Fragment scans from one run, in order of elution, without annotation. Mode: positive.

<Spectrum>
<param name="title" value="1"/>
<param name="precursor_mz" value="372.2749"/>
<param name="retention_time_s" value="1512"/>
<mz_array>73.048 74.049 98.985 129.046 222.935 223.930 249.987 250.956 250.970 251.968 266.021 267.002 268.001 269.977 281.054 282.042 282.054 356.073</mz_array>
<intensity_array>27 9 12 7 5 4 10 6 15 33 13 34 100 8 10 5 11 42</intensity_array>
</Spectrum>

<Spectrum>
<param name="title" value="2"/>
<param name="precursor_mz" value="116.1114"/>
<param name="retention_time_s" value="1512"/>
<mz_array>55.937 56.971 57.074 57.939 68.051 70.066 71.933 72.939 74.098 74.935</mz_array>
<intensity_array>33 11 12 26 13 100 2 9 4 67</intensity_array>
</Spectrum>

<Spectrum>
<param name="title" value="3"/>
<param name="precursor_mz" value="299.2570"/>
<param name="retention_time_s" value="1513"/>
<mz_array>73.050 81.069 84.958 140.140 155.080 250.976 250.987 267.024 283.045 283.055</mz_array>
<intensity_array>15 4 16 10 11 13 74 59 14 100</intensity_array>
</Spectrum>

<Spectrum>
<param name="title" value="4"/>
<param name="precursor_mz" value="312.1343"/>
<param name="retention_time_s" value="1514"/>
<mz_array>140.051 154.066 167.059 181.082 195.052 248.125 266.127</mz_array>
<intensity_array>31 7 100 7 18 20 90</intensity_array>
</Spectrum>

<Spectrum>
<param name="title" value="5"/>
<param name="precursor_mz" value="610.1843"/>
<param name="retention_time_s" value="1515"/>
<mz_array>73.049 147.064 221.080 248.991 250.968 266.990 267.005 281.052 326.969 341.026 355.067 371.089 384.953 400.981 401.000 415.051 577.128 610.184</mz_array>
<intensity_array>8 4 25 4 5 8 19 33 6 3 100 4 4 14 4 3 8 59</intensity_array>
</Spectrum>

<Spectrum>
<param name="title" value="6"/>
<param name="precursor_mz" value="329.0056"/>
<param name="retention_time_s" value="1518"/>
<mz_array>80.975 98.985 174.991 176.988 293.204</mz_array>
<intensity_array>14 100 10 5 3</intensity_array>
</Spectrum>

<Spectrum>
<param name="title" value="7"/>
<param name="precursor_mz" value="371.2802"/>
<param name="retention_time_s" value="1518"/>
<mz_array>73.049 101.059 111.043 129.054 133.014 149.043 178.962 191.007 207.000 207.029 222.936 248.988 250.967 265.022 266.999 268.970 281.051 355.068</mz_array>
<intensity_array>34 4 5 8 4 4 6 5 4 11 10 20 44 20 100 9 23 35</intensity_array>
</Spectrum>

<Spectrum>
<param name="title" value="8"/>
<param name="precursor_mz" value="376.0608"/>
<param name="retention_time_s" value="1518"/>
<mz_array>67.058 79.051 91.056 98.985 125.067 176.989 179.131 195.138 209.123 241.178 252.988 277.194 277.224 323.230</mz_array>
<intensity_array>21 38 33 52 29 23 46 36 100 54 41 58 14 16</intensity_array>
</Spectrum>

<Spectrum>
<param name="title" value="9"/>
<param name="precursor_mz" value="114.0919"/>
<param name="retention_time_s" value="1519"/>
<mz_array>55.936 71.928 72.938 73.045</mz_array>
<intensity_array>52 6 100 13</intensity_array>
</Spectrum>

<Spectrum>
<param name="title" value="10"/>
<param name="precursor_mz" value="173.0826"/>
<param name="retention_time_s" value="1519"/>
<mz_array>55.937 62.985 69.044 71.063 72.938 76.022 80.995 84.965 88.017 90.903 90.975 103.029 115.019 131.928 132.003 173.082</mz_array>
<intensity_array>16 20 2 12 23 24 4 5 33 100 7 12 8 42 8 36</intensity_array>
</Spectrum>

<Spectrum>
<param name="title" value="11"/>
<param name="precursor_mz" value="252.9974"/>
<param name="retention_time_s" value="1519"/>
<mz_array>55.055 67.054 77.044 80.972 84.959 98.984 118.921 141.059 225.149</mz_array>
<intensity_array>9 3 14 42 11 100 9 10 12</intensity_array>
</Spectrum>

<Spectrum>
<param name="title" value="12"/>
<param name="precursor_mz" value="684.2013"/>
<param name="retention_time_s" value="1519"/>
<mz_array>73.046 73.054 207.035 221.076 221.094 267.001 281.051 295.108 341.018 355.055 355.074 400.996 429.084</mz_array>
<intensity_array>2 6 24 16 5 8 57 4 100 9 27 5 88</intensity_array>
</Spectrum>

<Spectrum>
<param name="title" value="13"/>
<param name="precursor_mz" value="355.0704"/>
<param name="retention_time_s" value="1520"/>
<mz_array>73.047 79.052 91.054 93.066 95.085 105.068 109.069 165.069 222.934 250.966 266.997</mz_array>
<intensity_array>75 39 25 34 17 9 9 56 13 55 100</intensity_array>
</Spectrum>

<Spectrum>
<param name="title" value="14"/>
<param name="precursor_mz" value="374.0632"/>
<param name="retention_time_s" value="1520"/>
<mz_array>73.049 75.043 98.987 132.106 174.989 250.981 252.991 253.977 269.994 358.045 358.064</mz_array>
<intensity_array>45 4 100 22 6 23 15 8 47 18 18</intensity_array>
</Spectrum>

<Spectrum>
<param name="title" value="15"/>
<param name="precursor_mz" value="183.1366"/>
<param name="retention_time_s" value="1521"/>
<mz_array>55.938 56.945 67.938 70.962 72.938 77.040 80.973 85.944 88.933 96.936 97.968 98.985 105.035 113.060 115.055 123.079 140.050 141.956</mz_array>
<intensity_array>72 94 15 6 16 62 17 21 11 22 100 61 52 12 34 8 13 27</intensity_array>
</Spectrum>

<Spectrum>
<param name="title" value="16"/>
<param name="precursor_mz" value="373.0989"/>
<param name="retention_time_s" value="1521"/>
<mz_array>73.046 74.053 75.044 178.958 250.984 252.963 265.025 266.021 266.991 267.007 267.986 268.004 268.994 269.006 283.039 287.012 357.059</mz_array>
<intensity_array>45 4 15 24 49 79 4 11 24 25 24 20 100 24 15 23 57</intensity_array>
</Spectrum>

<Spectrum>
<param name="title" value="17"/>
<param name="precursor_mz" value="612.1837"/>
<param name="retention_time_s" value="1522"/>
<mz_array>73.053 147.070 221.078 223.092 266.992 267.009 268.988 281.046 283.053 355.059 355.072 355.091 356.058 356.077 357.071 386.944 612.182</mz_array>
<intensity_array>9 11 11 16 3 21 6 29 9 5 14 10 7 14 87 7 100</intensity_array>
</Spectrum>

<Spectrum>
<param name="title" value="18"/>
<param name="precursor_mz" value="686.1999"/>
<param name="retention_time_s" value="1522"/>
<mz_array>221.079 221.086 266.993 281.052 283.053 341.011 342.033 343.019 355.078 356.066 357.076 429.096 431.082 431.098 686.193</mz_array>
<intensity_array>27 16 18 49 6 67 74 81 41 14 48 45 30 23 100</intensity_array>
</Spectrum>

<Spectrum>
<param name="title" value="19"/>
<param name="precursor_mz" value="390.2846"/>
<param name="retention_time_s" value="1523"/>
<mz_array>73.050 121.095 131.061 155.102 252.956 259.204 266.994 268.999 277.215 295.223 295.235 357.063 357.085</mz_array>
<intensity_array>28 15 3 11 19 19 19 24 100 18 20 78 31</intensity_array>
</Spectrum>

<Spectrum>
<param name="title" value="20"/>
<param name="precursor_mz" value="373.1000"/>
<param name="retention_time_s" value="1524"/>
<mz_array>73.048 75.042 224.934 243.049 250.970 250.986 251.958 252.945 252.963 266.996 267.010 267.997 268.996 270.985 281.057 283.036 283.056 357.056</mz_array>
<intensity_array>28 11 7 6 15 20 6 6 45 34 12 34 100 16 14 9 9 38</intensity_array>
</Spectrum>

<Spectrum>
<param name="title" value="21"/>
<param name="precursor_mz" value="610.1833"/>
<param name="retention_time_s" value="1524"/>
<mz_array>73.049 147.069 149.042 221.089 250.961 266.993 281.050 281.072 326.957 326.972 355.074 384.954 400.978 415.029 489.053 577.107</mz_array>
<intensity_array>6 8 5 24 11 37 21 3 2 2 100 8 38 25 5 3</intensity_array>
</Spectrum>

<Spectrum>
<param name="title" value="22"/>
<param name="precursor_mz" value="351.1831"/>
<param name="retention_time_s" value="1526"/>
<mz_array>110.972 119.018 149.022 263.127 315.171</mz_array>
<intensity_array>8 5 6 100 21</intensity_array>
</Spectrum>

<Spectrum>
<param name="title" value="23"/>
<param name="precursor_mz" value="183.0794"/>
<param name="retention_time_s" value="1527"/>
<mz_array>51.027 55.938 56.945 67.934 72.935 77.038 80.972 96.933 97.970 98.977 115.054 129.068 154.064 168.064</mz_array>
<intensity_array>3 79 100 10 17 50 7 31 31 31 48 13 10 15</intensity_array>
</Spectrum>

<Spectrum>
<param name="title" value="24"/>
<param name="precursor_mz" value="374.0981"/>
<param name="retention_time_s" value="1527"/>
<mz_array>73.047 74.046 75.042 98.981 98.992 250.988 251.979 252.953 253.958 266.992 267.996 269.006 269.987 269.999 270.008 284.046 330.115 358.078</mz_array>
<intensity_array>10 7 11 16 12 19 20 46 33 27 50 10 47 40 13 34 7 100</intensity_array>
</Spectrum>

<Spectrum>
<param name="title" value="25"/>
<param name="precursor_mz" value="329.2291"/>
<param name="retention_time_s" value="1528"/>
<mz_array>80.975 98.985 174.998 252.991</mz_array>
<intensity_array>12 100 15 5</intensity_array>
</Spectrum>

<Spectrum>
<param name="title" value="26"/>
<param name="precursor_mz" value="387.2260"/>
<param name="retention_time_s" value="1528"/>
<mz_array>67.054 172.102 241.107 242.139 242.152 263.127 334.197</mz_array>
<intensity_array>4 6 31 15 100 16 27</intensity_array>
</Spectrum>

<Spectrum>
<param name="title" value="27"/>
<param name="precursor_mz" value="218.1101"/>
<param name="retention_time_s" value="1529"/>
<mz_array>70.064 84.083 86.067 128.106 156.098 156.109 182.116 200.114 200.130</mz_array>
<intensity_array>5 28 4 7 22 5 13 17 100</intensity_array>
</Spectrum>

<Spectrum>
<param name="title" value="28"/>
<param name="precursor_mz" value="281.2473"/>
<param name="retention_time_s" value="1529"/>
<mz_array>51.941 53.042 69.067 149.025 150.027 151.030 205.020 234.989 248.988 249.009 265.008 265.030</mz_array>
<intensity_array>9 5 16 75 88 100 47 40 10 51 48 95</intensity_array>
</Spectrum>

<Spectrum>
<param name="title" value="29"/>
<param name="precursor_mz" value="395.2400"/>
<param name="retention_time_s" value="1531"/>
<mz_array>157.098 170.890 195.100 264.990 317.192 335.189 335.216 349.164 349.250 378.269 395.239</mz_array>
<intensity_array>2 2 34 4 2 1 32 4 2 5 100</intensity_array>
</Spectrum>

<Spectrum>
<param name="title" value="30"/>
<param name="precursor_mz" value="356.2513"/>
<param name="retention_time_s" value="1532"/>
<mz_array>65.041 73.049 110.106 155.106 161.095 183.060 199.078 268.003 278.225 338.187</mz_array>
<intensity_array>5 35 25 56 37 16 33 38 100 11</intensity_array>
</Spectrum>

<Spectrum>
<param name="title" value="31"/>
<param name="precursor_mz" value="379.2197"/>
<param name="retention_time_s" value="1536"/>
<mz_array>248.941</mz_array>
<intensity_array>100</intensity_array>
</Spectrum>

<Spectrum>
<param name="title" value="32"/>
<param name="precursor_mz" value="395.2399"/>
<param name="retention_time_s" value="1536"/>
<mz_array>195.103 207.103 335.206 335.230 395.239</mz_array>
<intensity_array>17 5 7 26 100</intensity_array>
</Spectrum>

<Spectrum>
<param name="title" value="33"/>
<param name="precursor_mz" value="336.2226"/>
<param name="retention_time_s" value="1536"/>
<mz_array>91.057 128.060 128.068 141.062 143.085 149.018 170.093 170.107 171.078 171.106 172.086 262.161 290.156 318.241 318.259 336.223</mz_array>
<intensity_array>10 15 4 2 8 3 2 6 5 22 17 27 100 8 7 52</intensity_array>
</Spectrum>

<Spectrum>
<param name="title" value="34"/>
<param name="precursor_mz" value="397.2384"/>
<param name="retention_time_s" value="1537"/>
<mz_array>181.053 211.057 223.062 223.097 241.071 263.097 263.134 281.097 333.180 337.238 351.164 351.183 397.239</mz_array>
<intensity_array>8 17 18 29 5 26 10 10 22 16 33 100 92</intensity_array>
</Spectrum>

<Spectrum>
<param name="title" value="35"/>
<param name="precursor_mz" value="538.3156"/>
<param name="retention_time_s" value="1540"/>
<mz_array>147.061 207.035 221.082 225.060 267.025 281.053 282.047 283.040 283.063 328.969 343.010 417.041 505.101 520.303 520.334 521.116 521.147 538.323</mz_array>
<intensity_array>10 15 9 7 11 72 49 42 25 32 16 8 18 77 10 20 10 100</intensity_array>
</Spectrum>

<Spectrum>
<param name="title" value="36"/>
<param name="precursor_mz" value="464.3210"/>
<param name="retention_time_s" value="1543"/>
<mz_array>135.110 149.020 279.230 341.006 429.274 429.295 464.323</mz_array>
<intensity_array>15 4 100 18 21 31 57</intensity_array>
</Spectrum>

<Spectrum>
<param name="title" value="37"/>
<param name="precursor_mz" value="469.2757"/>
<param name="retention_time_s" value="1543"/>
<mz_array>268.076 379.239 469.279</mz_array>
<intensity_array>5 40 100</intensity_array>
</Spectrum>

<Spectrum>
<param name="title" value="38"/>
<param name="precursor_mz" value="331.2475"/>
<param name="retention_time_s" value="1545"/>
<mz_array>55.054 95.089 98.984 139.051 141.070 313.050</mz_array>
<intensity_array>3 8 100 9 9 14</intensity_array>
</Spectrum>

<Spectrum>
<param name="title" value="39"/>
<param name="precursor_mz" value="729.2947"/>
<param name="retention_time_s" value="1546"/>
<mz_array>195.058 213.065 213.079 281.094 299.120 367.129 385.147 453.171 453.186 471.169 471.190 539.208 625.217 625.255 643.243 726.974 729.287</mz_array>
<intensity_array>3 1 1 11 1 8 10 4 7 1 5 8 1 6 10 8 100</intensity_array>
</Spectrum>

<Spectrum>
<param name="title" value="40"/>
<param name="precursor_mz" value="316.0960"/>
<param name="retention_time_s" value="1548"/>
<mz_array>55.937 71.094 72.937 84.962 100.934 114.979 128.941 171.855 187.980 214.909 214.931 227.036 228.072 240.083 242.112 250.984 263.238 281.050</mz_array>
<intensity_array>30 15 17 32 56 19 31 16 46 22 18 100 18 55 19 19 15 20</intensity_array>
</Spectrum>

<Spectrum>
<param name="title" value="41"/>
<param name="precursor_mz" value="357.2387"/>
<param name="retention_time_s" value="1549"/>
<mz_array>55.940 57.076 73.047 86.099 87.042 115.039 227.041 240.077</mz_array>
<intensity_array>3 7 4 51 17 32 7 100</intensity_array>
</Spectrum>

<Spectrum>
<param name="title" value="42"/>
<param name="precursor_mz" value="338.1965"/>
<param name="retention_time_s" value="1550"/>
<mz_array>101.057 167.005 281.054 292.159 292.784 293.108 297.136 320.098</mz_array>
<intensity_array>4 10 25 13 13 100 20 27</intensity_array>
</Spectrum>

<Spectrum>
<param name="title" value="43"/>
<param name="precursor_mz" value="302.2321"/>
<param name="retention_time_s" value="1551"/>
<mz_array>69.069 111.013 127.008 127.889 130.924 145.105 152.062 170.872 186.089 200.104 217.041 235.056 256.157 256.174</mz_array>
<intensity_array>15 6 54 7 27 22 22 16 24 8 18 18 29 100</intensity_array>
</Spectrum>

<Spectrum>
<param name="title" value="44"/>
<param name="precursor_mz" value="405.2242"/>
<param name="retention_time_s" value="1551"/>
<mz_array>80.950 127.005 149.019 217.050 227.993</mz_array>
<intensity_array>18 23 100 91 62</intensity_array>
</Spectrum>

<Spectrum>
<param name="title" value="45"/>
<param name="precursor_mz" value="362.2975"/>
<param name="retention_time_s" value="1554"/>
<mz_array>81.075 95.089 107.084 110.104 121.101 136.121 156.885 157.083 187.144 195.086 261.220 262.219 262.232 267.235 279.232 280.232 285.118 344.148</mz_array>
<intensity_array>28 45 24 15 26 17 26 15 16 16 14 31 14 14 24 100 15 22</intensity_array>
</Spectrum>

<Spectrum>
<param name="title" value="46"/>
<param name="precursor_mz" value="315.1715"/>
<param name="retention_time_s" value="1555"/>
<mz_array>53.043 67.060 81.074 84.962 86.097 104.049 156.887 158.923 183.090 185.117 201.096 201.105 201.113 205.015 245.067 271.173 271.195 315.173</mz_array>
<intensity_array>7 8 8 13 20 43 24 36 54 26 100 13 17 20 22 54 23 17</intensity_array>
</Spectrum>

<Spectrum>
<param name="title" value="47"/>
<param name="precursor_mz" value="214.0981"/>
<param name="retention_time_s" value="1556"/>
<mz_array>55.938 56.968 70.064 72.938 77.040 78.043 84.961 86.951 90.903 92.059 98.102 131.934 153.059 158.032 165.901 166.073 168.084 171.061</mz_array>
<intensity_array>21 35 10 24 49 20 75 15 100 12 12 75 15 10 16 66 16 16</intensity_array>
</Spectrum>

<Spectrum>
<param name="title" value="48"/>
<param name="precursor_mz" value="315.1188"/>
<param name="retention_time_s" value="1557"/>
<mz_array>73.047 93.060 158.889 183.085 201.091 201.103 233.015</mz_array>
<intensity_array>14 23 30 33 45 100 24</intensity_array>
</Spectrum>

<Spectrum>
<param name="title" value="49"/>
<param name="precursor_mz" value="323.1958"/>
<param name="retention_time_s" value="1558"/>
<mz_array>69.075 81.075 84.962 91.053 95.087 122.097 132.087 137.095 150.089 150.095 163.111 165.093 172.865 178.081 221.166</mz_array>
<intensity_array>3 15 11 4 12 30 28 5 10 23 21 16 5 5 100</intensity_array>
</Spectrum>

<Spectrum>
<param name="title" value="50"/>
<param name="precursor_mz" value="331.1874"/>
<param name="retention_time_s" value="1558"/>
<mz_array>69.074 80.978 93.073 98.985 149.024 176.988 313.035</mz_array>
<intensity_array>4 7 5 100 8 9 50</intensity_array>
</Spectrum>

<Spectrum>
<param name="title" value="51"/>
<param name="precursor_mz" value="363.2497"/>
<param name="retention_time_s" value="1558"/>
<mz_array>55.054 84.962 160.989 217.042 217.061 251.046 261.039 363.250</mz_array>
<intensity_array>1 4 7 6 6 10 16 100</intensity_array>
</Spectrum>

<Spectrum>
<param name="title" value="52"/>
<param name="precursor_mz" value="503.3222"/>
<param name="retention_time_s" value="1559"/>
<mz_array>81.071 93.069 95.053 109.065 137.095 149.131 209.192 305.242 323.256 341.265 449.287 467.268 467.292 467.323 485.333</mz_array>
<intensity_array>2 7 8 30 9 6 15 100 31 10 5 17 72 17 11</intensity_array>
</Spectrum>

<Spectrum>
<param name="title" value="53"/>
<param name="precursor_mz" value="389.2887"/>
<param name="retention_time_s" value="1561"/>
<mz_array>73.049 74.048 129.055 178.963 207.032 223.065 223.935 249.988 250.969 251.970 266.999 267.997 279.232 281.047 282.047 356.070 372.087 372.116</mz_array>
<intensity_array>25 8 6 6 19 9 9 13 23 21 23 82 7 9 13 100 5 5</intensity_array>
</Spectrum>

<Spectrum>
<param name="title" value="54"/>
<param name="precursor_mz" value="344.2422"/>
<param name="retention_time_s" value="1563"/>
<mz_array>77.041 95.091 98.986 152.064 175.144 273.180 291.201 327.058 327.078</mz_array>
<intensity_array>11 8 53 30 5 27 42 33 100</intensity_array>
</Spectrum>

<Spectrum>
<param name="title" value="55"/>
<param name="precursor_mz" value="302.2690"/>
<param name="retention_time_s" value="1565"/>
<mz_array>56.973 217.050 256.268 261.048 267.186 302.269</mz_array>
<intensity_array>35 23 50 100 76 83</intensity_array>
</Spectrum>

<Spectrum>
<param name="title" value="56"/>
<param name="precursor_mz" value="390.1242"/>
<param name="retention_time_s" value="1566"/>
<mz_array>71.089 73.048 97.099 151.101 163.104 185.119 242.048 250.990 252.962 252.978 266.998 267.026 268.012 268.993 277.215 295.215 295.228 357.068</mz_array>
<intensity_array>7 29 6 8 5 11 13 21 7 7 32 14 17 59 55 22 41 100</intensity_array>
</Spectrum>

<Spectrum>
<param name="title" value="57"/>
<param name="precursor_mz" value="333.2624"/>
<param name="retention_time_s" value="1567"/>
<mz_array>84.962 95.084 98.980 98.986 156.887 159.020 169.007 232.840 273.221 280.243 315.162</mz_array>
<intensity_array>17 55 56 37 12 24 37 14 31 79 100</intensity_array>
</Spectrum>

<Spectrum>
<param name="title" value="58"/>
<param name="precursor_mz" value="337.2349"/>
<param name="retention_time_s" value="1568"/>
<mz_array>95.088 133.105 151.049 156.886 173.011 212.907 337.235</mz_array>
<intensity_array>8 8 2 4 5 5 100</intensity_array>
</Spectrum>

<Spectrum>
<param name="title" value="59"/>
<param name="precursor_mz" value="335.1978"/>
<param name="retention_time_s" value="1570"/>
<mz_array>84.964 96.040 108.044 146.090 146.103 149.021 164.111 167.988</mz_array>
<intensity_array>22 8 33 48 19 30 100 21</intensity_array>
</Spectrum>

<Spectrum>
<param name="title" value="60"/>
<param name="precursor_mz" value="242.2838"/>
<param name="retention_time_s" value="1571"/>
<mz_array>55.938 56.945 57.072 57.077 71.089 72.938 84.957 97.970 98.974 100.969 107.089 126.036 130.153 141.959 172.862 209.030 242.282</mz_array>
<intensity_array>10 6 6 3 16 9 1 12 4 1 1 3 6 42 24 4 100</intensity_array>
</Spectrum>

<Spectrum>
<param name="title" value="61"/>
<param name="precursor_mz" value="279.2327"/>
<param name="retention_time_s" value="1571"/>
<mz_array>57.072 65.040 93.034 121.028 149.023 201.046</mz_array>
<intensity_array>2 5 3 9 100 16</intensity_array>
</Spectrum>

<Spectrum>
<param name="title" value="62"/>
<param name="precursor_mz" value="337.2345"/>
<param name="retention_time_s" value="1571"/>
<mz_array>56.964 56.971 105.065 163.145 272.890 337.235</mz_array>
<intensity_array>1 2 1 2 3 100</intensity_array>
</Spectrum>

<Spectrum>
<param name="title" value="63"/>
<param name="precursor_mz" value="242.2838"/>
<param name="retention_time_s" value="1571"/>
<mz_array>55.934 56.944 57.073 71.088 72.933 97.965 100.972 107.056 120.954 141.959 167.070 172.864 188.851 200.866</mz_array>
<intensity_array>43 41 56 26 11 97 20 27 7 100 9 71 63 84</intensity_array>
</Spectrum>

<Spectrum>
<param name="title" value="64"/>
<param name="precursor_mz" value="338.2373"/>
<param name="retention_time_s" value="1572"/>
<mz_array>60.086 91.054 101.063 136.077 201.047 279.082 293.109 297.119</mz_array>
<intensity_array>19 26 31 22 26 41 100 32</intensity_array>
</Spectrum>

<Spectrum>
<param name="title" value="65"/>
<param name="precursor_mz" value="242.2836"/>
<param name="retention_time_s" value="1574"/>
<mz_array>55.936 56.945 56.953 57.076 71.089 72.941 78.040 97.970 113.964 141.960 156.864 167.929 172.864 200.867 242.280</mz_array>
<intensity_array>9 4 4 17 7 25 5 8 10 21 2 8 47 25 100</intensity_array>
</Spectrum>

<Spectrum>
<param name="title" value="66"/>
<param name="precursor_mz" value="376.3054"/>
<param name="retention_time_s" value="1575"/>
<mz_array>55.056 57.040 67.057 81.037 81.072 85.069 91.060 93.069 119.085 133.098 163.111 171.106 241.179 272.005 277.208 277.234 280.214 280.231</mz_array>
<intensity_array>18 22 49 22 22 49 14 14 26 17 19 57 100 32 40 40 24 32</intensity_array>
</Spectrum>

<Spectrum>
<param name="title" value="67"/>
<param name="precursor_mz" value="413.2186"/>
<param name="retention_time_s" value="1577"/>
<mz_array>101.058 110.973 170.999 181.047 189.010 194.926 195.066 207.078 223.063 299.155 301.124 301.141 317.190 335.189 349.142 353.204 353.228 413.213</mz_array>
<intensity_array>4 12 12 19 21 11 11 5 28 7 25 40 10 63 32 100 4 48</intensity_array>
</Spectrum>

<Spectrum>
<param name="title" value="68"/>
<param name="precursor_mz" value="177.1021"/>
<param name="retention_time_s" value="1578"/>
<mz_array>55.935 56.969 71.930 72.937 77.038 84.958 94.892 94.902 177.099</mz_array>
<intensity_array>18 29 16 100 13 18 5 14 25</intensity_array>
</Spectrum>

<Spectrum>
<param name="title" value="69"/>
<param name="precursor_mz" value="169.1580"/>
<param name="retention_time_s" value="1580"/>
<mz_array>55.029 56.969 63.026 70.067 71.952 86.955 89.036 93.074 115.053 140.052</mz_array>
<intensity_array>14 15 5 19 5 6 49 12 100 23</intensity_array>
</Spectrum>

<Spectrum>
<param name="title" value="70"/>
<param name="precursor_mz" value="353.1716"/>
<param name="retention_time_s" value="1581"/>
<mz_array>283.163 353.175</mz_array>
<intensity_array>1 100</intensity_array>
</Spectrum>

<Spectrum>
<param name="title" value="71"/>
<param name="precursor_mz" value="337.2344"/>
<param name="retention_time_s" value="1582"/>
<mz_array>91.056 153.087</mz_array>
<intensity_array>26 100</intensity_array>
</Spectrum>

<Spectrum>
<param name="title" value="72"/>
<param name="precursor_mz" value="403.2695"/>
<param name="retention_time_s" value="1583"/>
<mz_array>65.044 67.058 81.067 129.012 141.132 151.048 156.893 176.053 210.151 211.969 279.227 295.090 296.080 339.256 368.076 385.079</mz_array>
<intensity_array>7 7 15 37 15 10 5 5 18 12 41 74 14 15 31 100</intensity_array>
</Spectrum>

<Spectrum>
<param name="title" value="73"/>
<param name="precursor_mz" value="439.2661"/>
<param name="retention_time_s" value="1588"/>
<mz_array>216.902 248.947 319.186 319.222 339.194 346.947 379.225 379.241 383.071 393.109 395.148 439.263</mz_array>
<intensity_array>3 6 2 10 6 3 2 2 3 1 3 100</intensity_array>
</Spectrum>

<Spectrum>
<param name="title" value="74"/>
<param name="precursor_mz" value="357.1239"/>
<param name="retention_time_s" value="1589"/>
<mz_array>87.048 100.937 115.040 133.051 142.978 172.994 187.981 198.026 198.038 202.995 214.025 229.046 252.977 268.007 268.996 273.027 273.045 297.842</mz_array>
<intensity_array>32 10 48 17 35 93 54 43 97 100 80 22 8 8 8 32 57 8</intensity_array>
</Spectrum>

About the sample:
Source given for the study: vinegar
Instrument: Agilent 5977B,  TripleTOF5600
Run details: material: commercial vinegar
Title: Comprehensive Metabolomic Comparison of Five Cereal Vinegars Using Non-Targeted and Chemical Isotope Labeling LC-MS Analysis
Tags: GC-MS, LC-MS
